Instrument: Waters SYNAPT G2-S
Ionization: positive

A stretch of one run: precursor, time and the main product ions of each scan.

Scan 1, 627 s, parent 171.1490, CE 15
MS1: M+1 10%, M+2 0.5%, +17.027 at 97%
**s, 33-100%** 141.0706 128.0600 100.0753 154.1571 104.1186 138.9543 153.1404 100.0797 158.0922 112.0842 117.0714 129.0707

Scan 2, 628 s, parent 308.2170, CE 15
**s, 33-100%** 250.9650 122.0583 190.0836 272.1652 130.0496 236.1297 262.1782 149.0956 112.1114 181.0681 229.1460 142.0551 268.9736 292.2411 246.1469 134.0605 275.1789 226.9270 178.1220 107.0606 131.0555 228.0805 216.1239 208.0565 223.1425
**m, 8-33%** 132.0814 178.9614 235.0965 225.1268 262.1843 290.1785 255.1200 154.0855 235.1678 216.1299 131.0835

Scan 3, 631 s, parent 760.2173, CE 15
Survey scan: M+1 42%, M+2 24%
**s, 33-100%** 281.0511 282.0497 147.0662 341.0187 283.0465
**m, 8-33%** 343.0131 342.0157 207.0310 221.0838 355.0689 328.9631 429.0858 356.0700 505.1008 341.0105 760.2264 326.9660 416.0297 268.0027 415.0320 417.0377 148.0677 504.1011 430.0859 223.0830 327.9606 324.9865
**w, 0-8%** 222.0830 266.9944 327.9684 416.0406 149.0441 284.0528 344.0140 358.0662 504.1143

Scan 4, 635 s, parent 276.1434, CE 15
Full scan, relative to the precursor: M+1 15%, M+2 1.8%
**s, 33-100%** 201.0460
**m, 8-33%** 202.0506 173.0520 206.1522
**w, 0-8%** 128.0612 171.0367 183.1512 154.0771 183.0373

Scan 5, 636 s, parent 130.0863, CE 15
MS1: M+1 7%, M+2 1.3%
**s, 33-100%** 130.0892 103.0486

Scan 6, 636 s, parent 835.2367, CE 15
**s, 33-100%** 357.0677 355.0672 281.0490 356.0714 221.0830 283.0481
**m, 8-33%** 222.0862 269.0001 341.0153 267.0012 417.0361 223.0843 355.0758 221.0899 835.2369 326.9666 754.0662 358.0725 328.9602 358.0601 327.9638 147.0636 343.0079 282.0528 343.0166 359.0607 342.0187 149.0467 416.0417 209.0282 266.9951 270.0004 505.1022 222.0800
**w, 0-8%** 428.0043 147.0696

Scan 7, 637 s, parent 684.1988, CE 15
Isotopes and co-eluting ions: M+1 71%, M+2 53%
**s, 33-100%** 341.0171 355.0676 221.0830 207.0313
**m, 8-33%** 429.0851 267.0004 342.0196 430.0875 281.0510 431.0870 429.0941 343.0153 684.1934 400.9821 267.9997 147.0654 281.0458 282.0505 401.9822
**w, 0-8%** 356.0660 148.0670 223.0849 324.9895 342.0107 325.9875 475.0015 359.0278 432.0882

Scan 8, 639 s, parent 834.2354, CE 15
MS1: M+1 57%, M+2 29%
**s, 33-100%** 355.0677 281.0499 356.0700 282.0511 357.0668 221.0837 266.9972 283.0490
**m, 8-33%** 147.0650 268.9949 207.0314 834.2321 223.0810 267.9972 222.0852 415.0360 341.0144 834.2478 326.9652 342.0167 429.0901 416.0329 341.0224 417.0291 417.0409
**w, 0-8%** 284.0566 400.9785 401.9782 343.0103 358.0749 504.1096 503.1004 358.0626 402.9787 324.9831 430.0828

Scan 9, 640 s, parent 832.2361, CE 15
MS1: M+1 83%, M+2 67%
**s, 33-100%** 355.0685 281.0503 221.0838 356.0685
**m, 8-33%** 266.9980 341.0172 147.0656 357.0666 207.0318 282.0504 222.0861 415.0324 832.2386 342.0197 326.9660 283.0504
**w, 0-8%** 416.0393 267.9988 429.0892 503.1068 400.9778 415.0423 358.0650 401.9841

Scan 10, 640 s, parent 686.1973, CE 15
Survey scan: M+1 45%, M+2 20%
**s, 33-100%** 341.0173 343.0144 342.0211 431.0849 429.0841 355.0677 207.0334
**m, 8-33%** 282.0540 430.0909 147.0685 268.9945 283.0503 430.0811 221.0799 344.0089 281.0536 402.9819 324.9865 343.0225 266.9961 357.0715 342.0092 208.0340 225.0432 225.0495 269.0042 357.0609 356.0623 149.0441 331.8433 209.0289 686.1911 223.0821 356.0717 656.0902 344.0202

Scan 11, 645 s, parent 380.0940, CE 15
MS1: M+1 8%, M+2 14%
**s, 33-100%** 222.1151 244.1451 134.0909 324.9787 212.1037 197.1035 154.0771 250.1662 380.0972 279.2016 327.0728 344.2634 148.0855 204.8172 305.1414 226.1277 243.0956 168.0787 221.1072 326.9841 366.0349 173.9894 171.0984 324.2000 138.0630 179.1208 334.1563 125.1054 341.0150 156.1513 156.9853 241.1970 363.1402 229.0576 242.0887 364.1610

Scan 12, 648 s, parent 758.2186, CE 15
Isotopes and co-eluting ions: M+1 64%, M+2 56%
**s, 33-100%** 281.0505 341.0165
**m, 8-33%** 221.0844 147.0657 355.0695 282.0503 415.0341 207.0315 283.0479 342.0197 429.0873 266.9997 758.2150 503.1023 356.0671
**w, 0-8%** 504.1050 326.9686 222.0842 324.9864 149.0453 416.0302 430.0846 326.9612 283.0564

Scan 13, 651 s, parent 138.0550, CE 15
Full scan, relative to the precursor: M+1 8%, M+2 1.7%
**s, 33-100%** 123.0917 111.0637

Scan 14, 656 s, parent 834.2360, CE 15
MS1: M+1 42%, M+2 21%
**s, 33-100%** 355.0689 281.0504 357.0654 282.0525 356.0671 266.9989 221.0866 221.0816
**m, 8-33%** 207.0322 283.0474 147.0661 834.2258 342.0206 222.0850 267.9988 416.0342 223.0806 343.0140 358.0659 341.0149 268.9946 400.9843 401.9836 341.0223 429.0870
**w, 0-8%** 417.0353 269.0008 832.2428 801.4059 431.0813 415.0384 834.2485 328.9623 209.0370 148.0648 326.9673

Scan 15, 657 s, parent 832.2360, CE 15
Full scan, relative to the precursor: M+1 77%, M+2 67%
**s, 33-100%** 355.0686 281.0508 221.0842 266.9988
**m, 8-33%** 356.0682 341.0171 147.0654 357.0682 207.0329 326.9658 282.0504 415.0347 832.2386 283.0511 429.0898 503.1060 400.9821 268.0002
**w, 0-8%** 342.0202 430.0903 149.0434 223.0801 416.0348 417.0356

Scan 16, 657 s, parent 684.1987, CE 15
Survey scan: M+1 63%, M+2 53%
**s, 33-100%** 341.0181 355.0694 221.0845 342.0173 207.0316 429.0901
**m, 8-33%** 266.9980 430.0860 147.0654 281.0500 356.0670 343.0170 267.9987 324.9831 431.0876 429.0779 400.9810 225.0418 343.0087
**w, 0-8%** 282.0503 684.1904 402.9785 357.0703 684.2083 149.0432 359.0271 222.0837 208.0320

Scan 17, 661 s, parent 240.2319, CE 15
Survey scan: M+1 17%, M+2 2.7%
**s, 33-100%** 240.2344 195.1104 134.0981
**m, 8-33%** 191.0017 109.1021 123.0784 184.0958 198.0780 144.0816 197.0976 102.9969 195.1495 222.1713 180.0821 165.0494 181.0865 172.1109 181.0977 182.0975 196.1170 140.1404 140.0498 166.0991 168.1282 222.1640 142.0845 121.0751 109.0752 167.1168 226.0870 163.0869 166.0870 224.0509 171.1204 112.0211 193.0015

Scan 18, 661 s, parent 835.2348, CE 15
**s, 33-100%** 357.0652 356.0708 281.0515 355.0689 221.0845 266.9995 283.0481 282.0527 147.0653
**m, 8-33%** 341.0164 223.0807 268.9951 207.0333 267.9973 343.0111 417.0293 355.0791 149.0439 358.0682 835.2386 209.0288 430.0915 415.0390 225.0445 342.0126 342.0235 222.0855 403.9767 401.9826 269.0020 299.0581 702.5375
**w, 0-8%** 358.0608 807.4014 283.0575 344.0208

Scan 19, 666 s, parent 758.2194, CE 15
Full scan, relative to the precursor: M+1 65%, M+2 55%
**s, 33-100%** 281.0505 341.0169
**m, 8-33%** 221.0851 282.0491 147.0656 207.0330 355.0695 326.9648 415.0326 758.2195 342.0176 503.1053 429.0872 343.0168 283.0479
**w, 0-8%** 149.0456 267.0014 148.0659 430.0898 324.9832 266.9955 356.0716 505.1064 208.0324

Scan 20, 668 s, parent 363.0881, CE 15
**s, 33-100%** 146.0639
**w, 0-8%** 128.0406

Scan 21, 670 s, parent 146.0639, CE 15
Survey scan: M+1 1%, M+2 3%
**s, 33-100%** 146.0651
**m, 8-33%** 117.0500 128.0422 117.0664
**w, 0-8%** 128.0369

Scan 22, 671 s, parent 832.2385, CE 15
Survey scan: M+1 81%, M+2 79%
**s, 33-100%** 355.0686 281.0502 221.0845
**m, 8-33%** 341.0163 356.0697 266.9975 357.0659 282.0512 147.0662 832.2354 207.0324 415.0355 283.0489 326.9693 268.0009 400.9815 503.1059
**w, 0-8%** 326.9617 222.0848 429.0869 147.0625 148.0645 223.0813 343.0161

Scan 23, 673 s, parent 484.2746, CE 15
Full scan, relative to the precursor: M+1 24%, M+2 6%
**s, 33-100%** 484.2755 351.2377
**w, 0-8%** 240.1676 240.1733 352.2361 241.1572 128.1091 352.2458 394.4388 369.2537 369.2475 126.0908 241.1718 231.0439 370.2470 302.1917 441.2863 371.2554 373.2068 477.2977 465.7941 426.7404 256.1773 112.0864 411.2226 142.0516 151.0242 290.0118 321.6982 127.0867 396.7220 329.3716

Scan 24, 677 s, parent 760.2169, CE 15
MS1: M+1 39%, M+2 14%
**s, 33-100%** 281.0511 282.0506 147.0652 341.0178
**m, 8-33%** 342.0186 283.0443 221.0842 355.0705 343.0111 415.0370 207.0311 760.2136 505.1021 283.0529 326.9637 416.0349 222.0864 417.0328 431.0886 327.9676 343.0192 266.9978 430.0887 149.0451
**w, 0-8%** 221.0898 504.1039 223.0859 151.0400 148.0695 328.9652 284.0467 268.0020 324.9861 268.9977 358.0694 344.0073

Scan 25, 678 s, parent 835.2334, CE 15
**s, 33-100%** 355.0667 357.0656 221.0831 283.0507 356.0721 281.0516 282.0529 266.9971 147.0653 281.0457 355.0743
**m, 8-33%** 267.9955 222.0828 223.0814 359.0686 358.0663 750.1632 285.0464 268.9981 356.0618 326.9666 786.0917 835.2409 342.0247 207.0289 768.4771 402.9739 327.9642 429.0798 753.0999 747.4507 341.0109 341.0215 207.0364 343.0221 417.0357

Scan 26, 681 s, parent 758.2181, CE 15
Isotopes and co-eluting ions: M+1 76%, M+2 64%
**s, 33-100%** 281.0503 221.0845 341.0151
**m, 8-33%** 147.0659 282.0493 326.9647 207.0313 429.0877 355.0685 341.0241 503.1066 415.0338 283.0487 266.9981 758.2228 282.0562 342.0130
**w, 0-8%** 430.0856 342.0217 343.0121 416.0353 431.0875 504.1055 222.0864 267.9978 356.0691 357.0744 324.9862 265.0211 417.0346

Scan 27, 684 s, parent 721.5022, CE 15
**s, 33-100%** 668.4963 561.3140 577.9395 655.2955 718.0965 542.3338 721.4997 346.1375 451.2916 260.8353 309.2843 659.3595 706.3580 120.0807 713.7614 167.0395 287.9675 513.2270 638.8617 700.3806 182.1319 495.6554 712.3533 499.2748 438.0024 486.8091 676.8229 588.7272 616.4069 141.1045 153.0686 233.1374 247.8601 351.1670 703.1172 712.3279

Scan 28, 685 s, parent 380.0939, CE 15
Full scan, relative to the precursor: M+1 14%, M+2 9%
**s, 33-100%** 319.8374 140.1199 380.0943 215.1062 341.0228 263.1485 344.9409 134.1150 215.0887 317.2563 213.0790 261.0627 320.1438 362.3218 160.0984 179.1201 324.9793 358.6645 241.0758 271.1890 336.2250 158.0743 338.1919
**m, 8-33%** 189.1046 205.0999 296.1577 197.1008 154.0826 171.0975 196.1211 205.0667 205.1247 212.1017 229.9991 279.7803 107.0605

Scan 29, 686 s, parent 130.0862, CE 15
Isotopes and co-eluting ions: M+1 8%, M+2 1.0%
**s, 33-100%** 130.0878 113.1142
**m, 8-33%** 117.0564

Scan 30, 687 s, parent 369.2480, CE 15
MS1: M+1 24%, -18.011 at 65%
**s, 33-100%** 268.2643 369.2452
**m, 8-33%** 197.1628 241.1510 197.1677 324.3219 251.9704 269.2688 298.9128 149.9868 311.1621 241.1572 267.0016
**w, 0-8%** 332.0841 230.0797 298.1845 150.0695 326.1578 225.1303 116.1063 194.0413 203.0797 273.1534 316.7462 325.3250 266.0110 197.1563 178.0594 195.1139 210.0038 250.1382 253.1529 115.0886 349.2217 149.1019 280.2065

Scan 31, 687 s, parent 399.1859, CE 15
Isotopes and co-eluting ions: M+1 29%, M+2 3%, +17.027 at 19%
**s, 33-100%** 399.1898
**m, 8-33%** 296.2937 287.1240 305.1338 227.1015 328.6907 283.2661 191.0785 283.2584 219.1205 170.0768 140.0502 190.0737 232.1407 218.8513 245.1196 311.2959 175.0837 190.1205 201.1178
**w, 0-8%** 121.0748 272.1710 143.0583 297.3018 131.0611 291.8052 310.0841 109.0743 116.0718 213.0824 254.0980 133.0761 218.1130 273.1382 369.2247 185.0919

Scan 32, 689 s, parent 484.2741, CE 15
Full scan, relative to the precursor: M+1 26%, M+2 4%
**s, 33-100%** 484.2743
**m, 8-33%** 351.2381 369.2464 240.1703
**w, 0-8%** 241.1544 352.2392 128.1061 411.2197 368.2638 370.2521 394.4377 195.1127 144.1038 150.0914 225.2865 129.1005

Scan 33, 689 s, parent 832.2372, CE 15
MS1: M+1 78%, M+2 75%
**s, 33-100%** 355.0681 281.0504 221.0838 356.0672
**m, 8-33%** 341.0158 282.0524 207.0307 267.0013 357.0689 342.0165 147.0673 266.9950 326.9650 429.0852 415.0356 832.2302 283.0477 400.9846 222.0813
**w, 0-8%** 268.0002 208.0327 832.2463 149.0460 400.9778 416.0371 147.0618 460.9477 358.0626

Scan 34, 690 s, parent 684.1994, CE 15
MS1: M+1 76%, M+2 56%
**s, 33-100%** 341.0157 342.0170 221.0829 429.0854 355.0695 266.9980
**m, 8-33%** 207.0319 281.0492 147.0638 430.0887 356.0690 429.0946 431.0782 324.9784 402.9811 149.0416 343.0103 324.9871 325.9856 343.0186
**w, 0-8%** 400.9861 208.0330 401.9797 684.1991 625.8015 283.0461 356.0771 631.3422 344.0140 359.0171 357.0650 400.9764 223.0629 431.0902

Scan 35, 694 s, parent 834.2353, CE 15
**s, 33-100%** 355.0683 281.0504 266.9979 221.0844 282.0502 356.0665 357.0652 356.0730
**m, 8-33%** 222.0858 400.9845 147.0651 831.4077 267.9979 341.0150 415.0323 342.0169 283.0458 207.0320 223.0844 777.0860 358.0656 326.9654 359.0640 268.9948 208.0333 358.0736
**w, 0-8%** 416.0338 328.9622 834.2342 429.0874 148.0651 283.0520 357.0760 284.0494 324.9842 327.9660

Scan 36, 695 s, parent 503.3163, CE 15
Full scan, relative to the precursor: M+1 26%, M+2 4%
**s, 33-100%** 503.3132 117.1041
**m, 8-33%** 169.0956 375.2202 281.0526
**w, 0-8%** 228.1752 147.0674 281.0459 430.7054 228.1587 307.2048 252.1755 490.4436 279.1361 395.2223 123.0095 183.1142 282.0508 431.1907 412.9741 258.1396 275.1154 374.8297 383.1689 264.1161 100.0749 426.2276 283.0557 129.1055 210.9881 265.3089 311.1434 127.0863 321.1182 434.2644 485.3117

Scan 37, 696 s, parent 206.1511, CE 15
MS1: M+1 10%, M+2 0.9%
**s, 33-100%** 192.1398 193.1458 177.1164
**m, 8-33%** 148.0748 178.1196 176.1036 176.1087 178.1247 163.0991 162.0897 190.0075 179.1186
**w, 0-8%** 177.1093 120.0816 137.0844 178.1131 126.1005 136.0978 162.9671 134.0580 167.1619 116.0592 108.0669 131.0862 146.0576 119.0647 198.1547 136.0492 117.9694 194.1423

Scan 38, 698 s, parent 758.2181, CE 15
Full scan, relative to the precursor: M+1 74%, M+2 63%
**s, 33-100%** 281.0502 341.0177
**m, 8-33%** 221.0839 282.0508 147.0649 207.0324 355.0688 415.0338 283.0484 266.9978 326.9641 342.0162 343.0140 758.2216 429.0925 503.1035 149.0448
**w, 0-8%** 416.0354 503.1154 357.0644 431.0876 505.1025 504.1070 430.0896 222.0845 208.0360 429.0833

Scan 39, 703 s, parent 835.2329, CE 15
**s, 33-100%** 283.0475 357.0654 221.0832 355.0691 281.0511 356.0678 223.0813 282.0497 266.9980
**m, 8-33%** 222.0859 207.0351 826.6795 268.9971 358.0683 147.0642 341.0106 342.0195 268.0040 417.0298 341.0184 775.3326 326.9811 328.9644 343.0237 488.7878 149.0427 402.9816 327.9774 740.7232 284.0510 431.0810 344.2361 707.4084 343.0125 224.0829 711.3231

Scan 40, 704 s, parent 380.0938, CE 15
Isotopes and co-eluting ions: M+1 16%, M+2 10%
**s, 33-100%** 136.0608 170.0927 320.7043 154.0883 187.1114 373.2099 341.3743 174.0094 341.0157 190.0638 361.3185 362.0484 279.1877 173.9919 263.7981 195.1105 326.9757 184.0754 229.1321 116.0310 136.1102 212.1052 235.1541 105.0330 213.1098 121.0876 279.1796
**m, 8-33%** 105.0708 174.1279 250.1363 133.0931 187.0821 213.1269 134.0724 324.9875 191.1660
